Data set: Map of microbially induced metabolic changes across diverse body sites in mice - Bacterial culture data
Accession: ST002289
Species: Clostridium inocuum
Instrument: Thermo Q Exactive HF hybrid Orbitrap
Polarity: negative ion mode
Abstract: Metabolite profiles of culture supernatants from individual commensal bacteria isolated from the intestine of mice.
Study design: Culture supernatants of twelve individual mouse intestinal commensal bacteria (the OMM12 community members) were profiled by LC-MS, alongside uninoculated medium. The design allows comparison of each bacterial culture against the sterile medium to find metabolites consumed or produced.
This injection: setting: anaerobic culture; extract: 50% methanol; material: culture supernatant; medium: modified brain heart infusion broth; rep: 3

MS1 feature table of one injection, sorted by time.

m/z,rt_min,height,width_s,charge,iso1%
285.839,4.23,2.6e4,5,-,-
258.923,4.23,1.6e4,14,-,-
197.066,4.23,1.6e4,10,-,-
97.968,4.23,1.5e4,8,-,-
198.076,4.23,1.3e4,7,-,-
158.900,4.24,7.4e4,13,-,-
206.854,4.24,6.7e4,7,-,-
229.860,4.24,4.5e4,6,-,-
262.833,4.24,3.9e4,5,-,-
185.844,4.24,3.1e4,11,-,-
291.097,4.24,2.5e4,6,-,-
343.081,4.24,2.4e4,8,-,-
201.926,4.24,2.4e4,8,-,-
268.821,4.24,2.3e4,6,-,-
208.851,4.24,2.2e4,6,-,-
313.868,4.24,2.1e4,6,-,-
183.885,4.24,1.5e4,8,-,-
194.988,4.24,1.3e4,6,-,-
301.833,4.24,1.3e4,8,-,-
200.880,4.24,1.3e4,7,-,-
288.834,4.24,1.2e4,3,-,-
179.879,4.24,1.1e4,13,-,-
305.086,4.25,1.1e5,7,-,-
287.087,4.25,1.1e5,6,1,12
395.117,4.25,7.1e4,7,1,17
390.102,4.25,5.0e4,7,1,17
341.063,4.25,4.4e4,7,1,11
301.103,4.25,4.0e4,6,-,-
213.123,4.25,3.4e4,9,-,-
290.862,4.25,3.3e4,11,-,-
245.816,4.25,3.2e4,11,-,-
203.905,4.25,2.9e4,9,-,-
239.827,4.25,2.7e4,10,-,-
151.060,4.25,2.1e4,10,-,-
259.900,4.25,1.9e4,8,-,-
121.913,4.25,1.9e4,13,-,-
274.857,4.25,1.8e4,8,-,-
271.901,4.25,1.6e4,6,-,-
364.069,4.25,1.4e4,6,-,-
297.934,4.25,1.3e4,13,-,-
411.223,4.25,1.2e4,7,-,-
265.828,4.25,1.2e4,6,-,-
89.041,4.26,1.7e4,4,-,-
88.040,4.27,8.8e4,6,-,-
131.046,4.27,3.9e4,6,-,-
275.102,4.27,3.5e4,5,1,15
117.928,4.28,8.5e4,111,-,-
139.039,4.30,2.0e4,4,-,-
216.821,4.30,1.9e4,22,-,-
306.093,4.30,1.6e4,26,-,-
183.029,4.30,1.4e4,5,-,-
95.050,4.30,1.1e4,5,-,-
89.040,4.31,4.9e4,6,-,-
168.989,4.31,3.9e4,4,-,-
212.978,4.31,2.8e4,4,-,-
198.087,4.32,7.0e4,6,1,7
157.871,4.32,4.8e4,5,-,-
114.934,4.32,3.8e4,105,-,-
267.855,4.32,3.8e4,11,-,-
202.071,4.32,2.3e4,6,-,-
176.874,4.32,2.3e4,32,-,-
461.107,4.32,2.2e4,6,1,18
269.853,4.32,2.2e4,23,-,-
218.817,4.32,1.6e4,8,-,-
197.042,4.32,1.4e4,8,-,-
283.128,4.32,1.4e4,13,-,-
214.071,4.33,4.3e4,6,-,-
249.807,4.33,3.4e4,6,-,-
245.077,4.33,2.0e4,7,-,-
172.946,4.33,1.6e4,56,-,-
278.827,4.33,1.4e4,23,-,-
159.869,4.33,1.3e4,11,-,-
291.053,4.33,1.2e4,5,-,-
170.045,4.34,2.3e4,29,-,-
425.239,4.37,8.3e4,7,1,18
341.095,4.37,3.7e4,6,-,-
237.039,4.37,1.7e4,6,-,-
251.064,4.37,1.4e4,7,-,-
234.953,4.37,1.1e4,39,-,-
300.097,4.38,9.0e4,5,-,-
314.098,4.38,7.2e4,6,1,13
89.008,4.38,5.3e4,9,-,-
459.171,4.38,4.0e4,5,1,15
259.128,4.38,3.4e4,7,-,-
265.058,4.38,2.2e4,6,-,-
287.040,4.38,1.6e4,6,-,-
139.003,4.38,1.4e4,8,-,-
514.187,4.38,1.3e4,5,-,-
230.079,4.38,1.2e4,7,-,-
373.032,4.38,1.2e4,6,-,-
98.024,4.38,1.1e4,10,-,-
297.069,4.39,5.9e4,8,1,10
329.006,4.39,3.0e4,6,-,-
200.055,4.39,1.5e4,6,-,-
146.045,4.40,5.9e4,11,-,-
298.128,4.40,5.5e4,5,1,14
336.080,4.40,3.1e4,7,-,-
262.038,4.40,2.7e4,6,-,-
219.043,4.42,1.6e4,7,-,-
277.072,4.42,1.1e4,11,-,-
89.009,4.43,5.1e4,13,-,-
89.040,4.43,4.6e4,11,-,-
352.873,4.43,1.8e4,5,-,-
157.967,4.43,1.8e4,22,-,-
346.975,4.43,1.7e4,5,-,-
365.120,4.43,1.6e4,5,-,-
304.046,4.43,1.4e4,6,-,-
195.106,4.43,1.4e4,14,-,-
422.122,4.43,1.3e4,5,-,-
274.955,4.43,1.2e4,5,-,-
359.144,4.43,1.2e4,7,-,-
316.897,4.44,9.7e4,5,-,-
318.894,4.44,5.8e4,5,-,-
260.020,4.44,3.9e4,6,-,-
234.955,4.44,3.7e4,3,-,-
291.957,4.44,2.8e4,6,-,-
173.004,4.44,1.7e4,6,-,-
299.030,4.44,1.6e4,6,-,-
277.048,4.44,1.2e4,5,-,-
243.061,4.45,9.8e4,7,1,11
225.062,4.45,9.3e4,6,1,11
220.046,4.45,5.8e4,6,-,-
171.007,4.45,5.7e4,6,-,-
181.036,4.45,3.5e4,6,-,-
247.044,4.45,3.3e4,6,-,-
190.071,4.45,2.1e4,7,-,-
162.982,4.45,2.1e4,11,-,-
226.082,4.45,2.0e4,8,-,-
354.870,4.45,1.7e4,6,-,-
192.989,4.45,1.2e4,6,-,-
173.925,4.45,1.1e4,43,-,-
158.045,4.46,5.1e4,6,-,-
185.949,4.46,3.8e4,20,-,-
271.005,4.46,1.7e4,6,-,-
282.154,4.46,1.7e4,13,-,-
157.012,4.46,1.5e4,3,-,-
326.170,4.46,1.5e4,4,-,-
284.957,4.46,1.4e4,17,-,-
409.244,4.47,1.1e5,9,1,23
332.099,4.47,1.7e4,22,-,-
188.932,4.47,1.6e4,24,-,-
196.978,4.47,1.3e4,19,-,-
157.871,4.48,2.8e4,3,-,-
366.129,4.48,1.8e4,6,-,-
151.996,4.48,1.2e4,23,-,-
159.029,4.50,8.3e4,6,-,-
144.029,4.50,8.0e4,5,-,-
206.996,4.50,5.2e4,6,-,-
361.114,4.50,2.1e4,6,-,-
118.926,4.50,1.9e4,78,-,-
312.074,4.50,1.5e4,6,-,-
100.004,4.50,1.1e4,4,-,-
322.103,4.51,3.5e4,6,-,-
199.108,4.51,3.1e4,9,-,-
331.092,4.51,1.6e4,4,-,-
161.025,4.51,1.2e4,12,-,-
115.020,4.52,5.1e4,20,-,-
185.949,4.52,5.0e4,9,1,21
238.128,4.52,4.4e4,14,-,-
374.129,4.52,3.5e4,52,1,12
230.081,4.52,1.6e4,7,-,-
298.139,4.53,2.1e4,11,-,-
145.931,4.53,2.1e4,24,-,-
284.098,4.53,1.4e4,28,-,-
102.956,4.54,2.3e4,25,-,-
443.190,4.54,1.7e4,9,-,-
114.024,4.54,1.2e4,22,-,-
171.060,4.54,1.1e4,7,-,-
299.918,4.54,1.1e4,44,-,-
416.166,4.56,2.4e4,5,-,-
144.943,4.56,1.3e4,29,-,-
102.948,4.57,4.9e4,27,-,-
157.036,4.57,3.7e4,5,-,-
183.027,4.57,2.0e4,8,-,-
197.066,4.57,1.7e4,8,-,-
180.899,4.57,1.6e4,28,-,-
385.171,4.57,1.2e4,5,-,-
430.028,4.57,1.1e4,48,-,-
141.959,4.57,1.1e4,22,-,-
201.956,4.58,1.1e5,23,1,4
84.990,4.58,6.7e4,24,-,-
222.810,4.58,5.3e4,7,-,-
89.040,4.58,4.9e4,6,-,-
339.198,4.58,3.5e4,17,-,-
249.807,4.58,3.0e4,15,-,-
248.843,4.58,1.7e4,11,-,-
108.935,4.58,1.7e4,64,-,-
215.885,4.58,1.5e4,20,-,-
376.113,4.58,1.5e4,4,-,-
245.946,4.58,1.5e4,22,-,-
228.087,4.58,1.5e4,6,-,-
345.129,4.58,1.4e4,6,-,-
229.938,4.58,1.2e4,14,-,-
101.924,4.58,1.1e4,12,-,-
238.952,4.58,1.1e4,13,-,-
250.059,4.58,1.1e4,7,-,-
244.849,4.59,6.5e4,10,-,-
128.959,4.59,6.3e4,45,-,-
246.846,4.59,5.3e4,11,-,-
225.060,4.59,4.2e4,10,-,-
89.008,4.59,4.2e4,4,-,-
174.001,4.59,3.8e4,5,-,-
160.841,4.59,3.6e4,55,-,-
257.818,4.59,3.3e4,7,-,-
255.821,4.59,2.8e4,11,-,-
213.888,4.59,2.5e4,21,-,-
143.045,4.59,2.3e4,5,-,-
192.928,4.59,2.1e4,10,-,-
129.975,4.59,1.9e4,5,-,-
304.113,4.59,1.7e4,8,-,-
331.103,4.59,1.7e4,24,-,-
298.176,4.59,1.6e4,5,-,-
189.931,4.59,1.4e4,21,-,-
302.087,4.59,1.4e4,5,-,-
398.090,4.59,1.1e4,16,-,-
258.914,4.59,1.1e4,11,-,-
151.060,4.61,4.4e4,8,-,-
261.087,4.61,3.3e4,4,-,-
101.980,4.61,2.9e4,6,-,-
207.918,4.61,1.4e4,5,-,-
329.086,4.61,1.1e4,4,-,-
201.801,4.62,7.4e4,8,-,-
146.965,4.62,5.6e4,4,-,-
193.815,4.62,3.7e4,9,-,-
162.838,4.62,3.0e4,54,-,-
134.865,4.62,2.0e4,9,-,-
248.921,4.62,1.3e4,5,-,-
119.946,4.62,1.1e4,5,-,-
128.008,4.63,9.1e4,2,-,-
369.114,4.63,4.4e4,30,-,-
271.985,4.63,3.0e4,3,-,-
362.874,4.63,2.3e4,128,-,-
312.975,4.63,2.1e4,3,-,-
224.826,4.63,1.7e4,4,-,-
222.829,4.63,1.6e4,5,-,-
186.045,4.64,1.0e5,16,-,-
277.139,4.64,3.1e4,7,-,-
165.990,4.64,3.0e4,4,-,-
169.025,4.64,2.1e4,22,-,-
316.150,4.64,2.0e4,3,-,-
271.998,4.64,1.8e4,19,-,-
92.007,4.64,1.2e4,7,-,-
155.951,4.65,1.1e5,13,-,-
277.072,4.65,9.3e4,8,-,-
241.972,4.65,7.2e4,16,-,-
343.124,4.65,5.5e4,5,-,-
387.139,4.65,4.7e4,5,-,-
175.024,4.65,3.8e4,4,-,-
281.063,4.65,3.7e4,8,-,-
216.050,4.65,3.4e4,8,-,-
370.160,4.65,3.0e4,3,-,-
302.098,4.65,2.7e4,8,-,-
199.977,4.65,2.4e4,14,-,-
262.038,4.65,2.3e4,4,-,-
420.139,4.65,2.0e4,3,-,-
273.108,4.65,1.9e4,5,-,-
61.979,4.65,1.7e4,3,-,-
154.998,4.65,1.6e4,11,-,-
257.982,4.65,1.5e4,5,-,-
225.933,4.65,1.4e4,13,-,-
135.026,4.65,1.4e4,9,-,-
128.044,4.66,9.9e4,7,-,-
121.029,4.66,5.3e4,9,-,-
285.144,4.66,3.8e4,5,-,-
564.164,4.66,2.9e4,9,-,-
85.029,4.66,2.9e4,5,-,-
222.043,4.66,2.9e4,5,-,-
333.998,4.66,2.2e4,6,-,-
128.416,4.66,2.2e4,10,-,-
153.868,4.66,2.1e4,14,-,-
212.972,4.66,2.0e4,5,-,-
414.140,4.66,1.9e4,13,-,-
130.229,4.66,1.8e4,9,-,-
359.001,4.66,1.7e4,16,-,-
349.204,4.66,1.6e4,4,-,-
267.110,4.66,1.4e4,4,-,-
215.055,4.66,1.3e4,4,-,-
240.967,4.66,1.3e4,19,-,-
293.141,4.67,1.0e5,6,-,-
325.183,4.67,8.0e4,14,1,19
310.996,4.67,7.9e4,11,-,-
297.151,4.67,3.9e4,6,-,-
127.685,4.67,3.1e4,9,-,-
269.939,4.67,2.6e4,8,-,-
124.954,4.67,2.2e4,13,-,-
322.039,4.67,1.8e4,5,-,-
133.014,4.67,1.7e4,11,-,-
210.112,4.67,1.4e4,4,-,-
381.128,4.68,1.1e5,4,1,19
245.059,4.68,8.8e4,4,-,-
321.172,4.68,8.6e4,5,-,-
311.167,4.68,8.4e4,7,1,17
374.101,4.68,7.1e4,3,-,-
242.012,4.68,5.5e4,4,-,-
266.983,4.68,5.0e4,11,-,-
346.972,4.68,4.7e4,11,-,-
210.957,4.68,4.5e4,10,-,-
194.962,4.68,4.4e4,5,-,-
280.983,4.68,4.1e4,9,-,-
188.941,4.68,3.9e4,8,-,-
462.019,4.68,2.5e4,6,-,-
358.124,4.68,2.4e4,6,-,-
127.649,4.68,2.3e4,5,-,-
82.954,4.68,1.9e4,5,-,-
243.954,4.68,1.8e4,5,-,-
439.041,4.68,1.8e4,6,-,-
185.092,4.68,1.7e4,9,-,-
151.947,4.68,1.6e4,14,-,-
248.930,4.68,1.5e4,5,-,-
127.638,4.68,1.4e4,6,-,-
430.082,4.69,1.1e5,10,1,21
355.994,4.69,9.0e4,8,-,-
191.030,4.69,6.7e4,12,-,-
258.074,4.69,5.5e4,6,-,-
339.999,4.69,5.3e4,8,-,-
226.052,4.69,4.4e4,5,-,-
246.933,4.69,4.4e4,8,-,-
318.998,4.69,4.3e4,8,-,-
419.155,4.69,4.1e4,4,-,-
139.006,4.69,4.1e4,5,-,-
269.962,4.69,3.6e4,10,-,-
439.030,4.69,3.5e4,6,-,-
114.055,4.69,3.3e4,6,-,-
351.999,4.69,3.3e4,9,-,-
320.996,4.69,3.1e4,5,-,-
127.655,4.69,3.1e4,8,3,41
347.108,4.69,2.9e4,3,-,-
128.385,4.69,2.8e4,5,-,-
169.958,4.69,2.6e4,6,-,-
266.077,4.69,2.6e4,5,-,-
280.102,4.69,2.4e4,6,-,-
98.949,4.69,1.9e4,10,-,-
185.946,4.69,1.9e4,5,-,-
128.616,4.69,1.7e4,5,-,-
127.457,4.69,1.7e4,6,-,-
123.970,4.69,1.7e4,4,-,-
229.936,4.70,7.5e4,8,-,-
283.978,4.70,7.4e4,9,-,-
225.965,4.70,6.0e4,6,-,-
355.094,4.70,5.5e4,5,-,-
127.648,4.70,5.0e4,6,-,-
128.423,4.70,4.9e4,5,-,-
328.983,4.70,4.2e4,11,-,-
189.039,4.70,4.1e4,4,-,-
390.868,4.70,3.7e4,6,-,-
446.056,4.70,3.4e4,9,-,-
206.996,4.70,3.0e4,8,-,-
438.042,4.70,2.7e4,6,-,-
347.045,4.70,2.7e4,18,-,-
321.988,4.70,2.1e4,5,-,-
63.992,4.70,2.0e4,4,-,-
209.949,4.70,2.0e4,9,-,-
293.178,4.70,1.8e4,6,-,-
88.988,4.70,1.7e4,11,-,-
172.946,4.70,1.6e4,4,-,-
276.076,4.70,1.5e4,9,-,-
128.434,4.70,1.5e4,8,-,-
121.971,4.70,1.3e4,4,-,-
186.933,4.70,1.3e4,7,-,-
342.165,4.70,1.3e4,8,-,-
100.040,4.71,9.7e4,5,-,-
85.999,4.71,5.8e4,13,-,-
312.996,4.71,5.0e4,13,-,-
287.123,4.71,4.0e4,7,-,-
591.062,4.71,3.4e4,8,-,-
128.416,4.71,3.2e4,5,-,-
329.041,4.71,3.2e4,5,-,-
265.146,4.71,2.7e4,7,-,-
82.029,4.71,2.6e4,8,-,-
249.077,4.71,2.4e4,9,-,-
307.157,4.71,2.2e4,4,-,-
190.017,4.71,1.6e4,14,-,-
93.009,4.71,1.6e4,14,-,-
311.999,4.71,1.5e4,4,-,-
226.775,4.71,1.3e4,9,-,-
126.019,4.71,1.1e4,4,-,-
128.023,4.72,1.1e5,4,-,-
164.011,4.72,8.3e4,13,-,-
201.039,4.72,5.7e4,4,-,-
128.423,4.72,4.3e4,6,-,-
307.059,4.72,4.2e4,5,-,-
259.083,4.72,4.0e4,7,-,-
294.129,4.72,3.7e4,10,-,-
127.655,4.72,3.6e4,5,-,-
124.991,4.72,3.4e4,7,-,-
214.071,4.72,3.3e4,8,-,-
276.034,4.72,3.2e4,3,-,-
96.960,4.72,3.0e4,14,-,-
332.960,4.72,2.8e4,3,-,-
317.868,4.72,2.4e4,5,-,-
356.144,4.72,2.2e4,8,-,-
226.952,4.72,2.0e4,9,-,-
157.930,4.72,1.9e4,6,-,-
188.055,4.72,1.9e4,7,-,-
125.895,4.72,1.9e4,11,-,-
280.055,4.72,1.8e4,8,-,-
246.065,4.72,1.6e4,9,-,-
201.967,4.72,1.5e4,14,-,-
412.052,4.72,1.2e4,8,-,-
413.020,4.72,1.1e4,5,-,-
